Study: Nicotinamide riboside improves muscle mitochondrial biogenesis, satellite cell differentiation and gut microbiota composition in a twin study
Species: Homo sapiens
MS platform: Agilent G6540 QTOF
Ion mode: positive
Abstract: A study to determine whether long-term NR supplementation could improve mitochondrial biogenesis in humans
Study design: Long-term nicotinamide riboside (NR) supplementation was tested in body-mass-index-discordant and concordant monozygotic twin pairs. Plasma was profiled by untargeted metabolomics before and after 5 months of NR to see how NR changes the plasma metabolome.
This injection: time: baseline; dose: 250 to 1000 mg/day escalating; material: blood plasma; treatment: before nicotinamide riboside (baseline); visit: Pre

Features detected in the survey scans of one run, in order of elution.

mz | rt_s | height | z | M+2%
208.131 | 357 | 4.7e2 | - | -
556.442 | 358 | 9.0e2 | - | -
364.343 | 358 | 8.2e2 | - | -
257.222 | 358 | 4.5e2 | - | -
394.163 | 359 | 1.2e3 | - | -
436.341 | 359 | 7.4e2 | - | -
312.322 | 359 | 5.1e2 | - | -
322.285 | 359 | 4.5e2 | - | -
312.361 | 359 | 4.5e2 | - | -
171.149 | 359 | 4.5e2 | - | -
679.513 | 359 | 4.0e2 | - | -
56.049 | 359 | 2.0e3 | - | -
164.029 | 359 | 1.6e3 | - | -
458.095 | 359 | 7.8e2 | - | -
316.321 | 359 | 6.0e2 | - | -
203.065 | 359 | 5.1e2 | - | -
130.159 | 360 | 2.0e3 | - | -
150.113 | 360 | 9.7e2 | - | -
227.171 | 360 | 8.2e2 | - | -
244.191 | 360 | 7.5e2 | - | -
138.058 | 360 | 7.0e2 | - | -
658.508 | 360 | 6.9e2 | - | -
416.146 | 360 | 6.4e2 | - | -
57.033 | 360 | 5.5e2 | - | -
266.221 | 360 | 4.8e2 | - | -
114.090 | 360 | 4.0e2 | - | -
213.196 | 360 | 4.3e2 | - | -
128.079 | 360 | 4.3e2 | - | -
112.075 | 360 | 4.1e2 | - | -
497.422 | 361 | 5.4e2 | - | -
181.170 | 361 | 4.0e2 | - | -
203.113 | 362 | 1.1e3 | - | -
333.298 | 362 | 7.7e2 | - | -
251.184 | 362 | 7.2e2 | - | -
469.392 | 362 | 5.9e2 | - | -
279.160 | 362 | 5.2e2 | - | -
310.311 | 362 | 1.8e3 | - | -
109.076 | 363 | 1.1e3 | - | -
125.071 | 363 | 5.2e2 | - | -
147.113 | 363 | 4.1e2 | - | -
228.196 | 363 | 2.1e3 | 1 | -
184.072 | 363 | 1.2e3 | - | -
565.566 | 363 | 5.7e2 | - | -
644.493 | 363 | 5.2e2 | - | -
196.127 | 363 | 4.6e2 | - | -
339.038 | 364 | 6.0e2 | - | -
193.143 | 365 | 8.5e2 | - | -
600.467 | 365 | 7.5e2 | - | -
428.383 | 365 | 4.1e2 | - | -
317.056 | 365 | 1.1e3 | - | -
167.014 | 365 | 7.8e2 | - | -
377.325 | 365 | 6.5e2 | - | -
208.133 | 365 | 5.4e2 | - | -
272.234 | 365 | 5.3e2 | - | -
133.075 | 365 | 5.1e2 | - | -
152.117 | 365 | 4.6e2 | - | -
285.299 | 365 | 4.3e2 | - | -
171.075 | 366 | 5.1e2 | - | -
64.016 | 366 | 1.6e3 | - | -
147.077 | 366 | 1.5e3 | - | -
142.097 | 366 | 5.2e2 | - | -
176.103 | 366 | 4.9e2 | - | -
382.380 | 367 | 1.7e3 | - | -
188.092 | 367 | 1.3e3 | - | -
380.337 | 367 | 1.1e3 | - | -
162.113 | 367 | 8.9e2 | - | -
707.489 | 367 | 5.9e2 | - | -
210.161 | 367 | 5.1e2 | - | -
125.986 | 367 | 5.0e2 | - | -
784.525 | 367 | 4.9e2 | - | -
266.223 | 367 | 4.1e2 | - | -
243.289 | 367 | 4.1e2 | - | -
367.149 | 368 | 1.9e3 | - | -
164.091 | 369 | 5.6e2 | - | -
138.057 | 369 | 5.5e2 | - | -
483.409 | 370 | 7.4e2 | - | -
325.199 | 370 | 4.0e2 | - | -
152.037 | 370 | 1.1e3 | - | -
312.324 | 370 | 6.7e2 | - | -
377.329 | 370 | 5.7e2 | - | -
251.187 | 370 | 4.7e2 | - | -
139.052 | 370 | 4.6e2 | - | -
79.989 | 370 | 4.1e2 | - | -
663.453 | 371 | 1.2e3 | - | -
88.039 | 371 | 6.5e2 | - | -
513.422 | 371 | 4.8e2 | - | -
453.396 | 371 | 4.6e2 | - | -
243.287 | 371 | 4.5e2 | - | -
628.497 | 371 | 4.5e2 | - | -
384.348 | 371 | 9.4e2 | - | -
413.266 | 371 | 6.9e2 | - | -
308.295 | 371 | 6.8e2 | - | -
103.050 | 371 | 5.0e2 | - | -
90.935 | 371 | 4.9e2 | - | -
157.133 | 371 | 4.7e2 | - | -
112.039 | 371 | 4.7e2 | - | -
80.947 | 371 | 3.9e2 | - | -
272.236 | 372 | 5.0e2 | - | -
675.675 | 372 | 4.2e2 | - | -
173.078 | 372 | 4.1e2 | - | -
123.054 | 373 | 4.9e2 | - | -
166.086 | 373 | 4.3e2 | - | -
180.087 | 373 | 1.2e3 | - | -
171.148 | 373 | 4.1e2 | - | -
436.337 | 374 | 7.0e2 | - | -
158.964 | 374 | 7.4e2 | - | -
237.233 | 374 | 6.1e2 | - | -
336.322 | 374 | 5.8e2 | - | -
182.985 | 375 | 4.9e2 | - | -
279.159 | 375 | 4.6e2 | - | -
272.230 | 375 | 4.5e2 | - | -
391.336 | 375 | 4.4e2 | - | -
223.988 | 376 | 6.8e2 | - | -
428.336 | 376 | 5.8e2 | - | -
225.131 | 376 | 5.3e2 | - | -
226.181 | 376 | 5.2e2 | - | -
203.062 | 376 | 4.6e2 | - | -
145.986 | 376 | 6.2e2 | - | -
208.132 | 376 | 5.9e2 | - | -
385.348 | 376 | 4.3e2 | - | -
182.963 | 376 | 4.2e2 | - | -
247.129 | 377 | 7.3e2 | - | -
242.221 | 377 | 5.2e2 | - | -
309.986 | 377 | 9.9e2 | - | -
572.233 | 377 | 4.1e2 | - | -
369.046 | 378 | 1.3e3 | - | -
416.148 | 378 | 8.4e2 | - | -
631.179 | 378 | 7.4e2 | - | -
196.145 | 378 | 6.4e2 | - | -
478.037 | 379 | 2.2e3 | - | -
492.127 | 379 | 2.1e3 | 1 | -
347.066 | 379 | 2.0e3 | 1 | -
159.149 | 379 | 1.8e3 | - | -
514.108 | 379 | 1.7e3 | - | -
337.109 | 379 | 1.5e3 | - | -
488.132 | 379 | 1.5e3 | - | -
152.032 | 379 | 1.4e3 | - | -
151.048 | 379 | 1.3e3 | - | -
331.093 | 379 | 1.3e3 | - | -
264.120 | 379 | 1.2e3 | - | -
346.057 | 379 | 1.1e3 | - | -
540.233 | 379 | 1.0e3 | - | -
510.114 | 379 | 1.0e3 | - | -
609.194 | 379 | 7.9e2 | - | -
646.083 | 379 | 7.8e2 | - | -
129.065 | 379 | 5.7e2 | - | -
102.055 | 379 | 5.1e2 | - | -
640.073 | 379 | 5.0e2 | - | -
381.078 | 379 | 4.6e2 | - | -
237.169 | 379 | 3.8e2 | - | -
477.162 | 379 | 2.0e3 | - | -
359.092 | 379 | 1.1e3 | - | -
809.523 | 379 | 9.8e2 | - | -
643.274 | 379 | 7.6e2 | - | -
537.098 | 379 | 5.2e2 | - | -
353.075 | 379 | 4.6e2 | - | -
198.128 | 380 | 2.4e3 | - | -
527.439 | 380 | 4.3e2 | - | -
59.060 | 380 | 4.1e2 | - | -
212.145 | 381 | 7.8e2 | - | -
225.128 | 381 | 6.7e2 | - | -
145.075 | 381 | 4.6e2 | - | -
184.144 | 381 | 1.9e3 | - | -
584.474 | 381 | 7.5e2 | - | -
439.381 | 381 | 7.4e2 | - | -
272.235 | 381 | 4.8e2 | - | -
256.174 | 381 | 4.4e2 | - | -
104.071 | 382 | 2.1e3 | - | -
139.123 | 382 | 1.3e3 | - | -
199.130 | 382 | 7.9e2 | - | -
170.129 | 382 | 5.6e2 | - | -
188.176 | 382 | 1.8e3 | - | -
364.342 | 382 | 8.8e2 | - | -
515.065 | 383 | 4.8e2 | - | -
541.449 | 383 | 3.8e2 | - | -
280.093 | 384 | 1.2e3 | - | -
493.086 | 384 | 8.6e2 | - | -
158.154 | 384 | 8.4e2 | - | -
104.107 | 384 | 6.5e2 | - | -
708.504 | 384 | 5.7e2 | - | -
105.954 | 385 | 1.4e3 | - | -
1062.015 | 385 | 9.6e2 | - | -
500.044 | 385 | 8.9e2 | - | -
184.073 | 385 | 8.7e2 | - | -
90.935 | 385 | 4.7e2 | - | -
279.161 | 385 | 3.8e2 | - | -
824.072 | 385 | 2.3e3 | 1 | -
478.063 | 385 | 2.2e3 | - | -
713.002 | 385 | 7.8e2 | - | -
823.065 | 385 | 7.5e2 | - | -
199.138 | 385 | 7.1e2 | - | -
1404.019 | 385 | 5.6e2 | - | -
1063.996 | 385 | 4.0e2 | - | -
284.295 | 386 | 1.5e3 | - | -
1407.021 | 386 | 1.2e3 | 1 | -
308.297 | 386 | 1.0e3 | 1 | -
296.106 | 386 | 5.8e2 | - | -
235.094 | 386 | 5.6e2 | - | -
124.039 | 386 | 5.5e2 | - | -
1221.528 | 386 | 5.1e2 | 2 | -
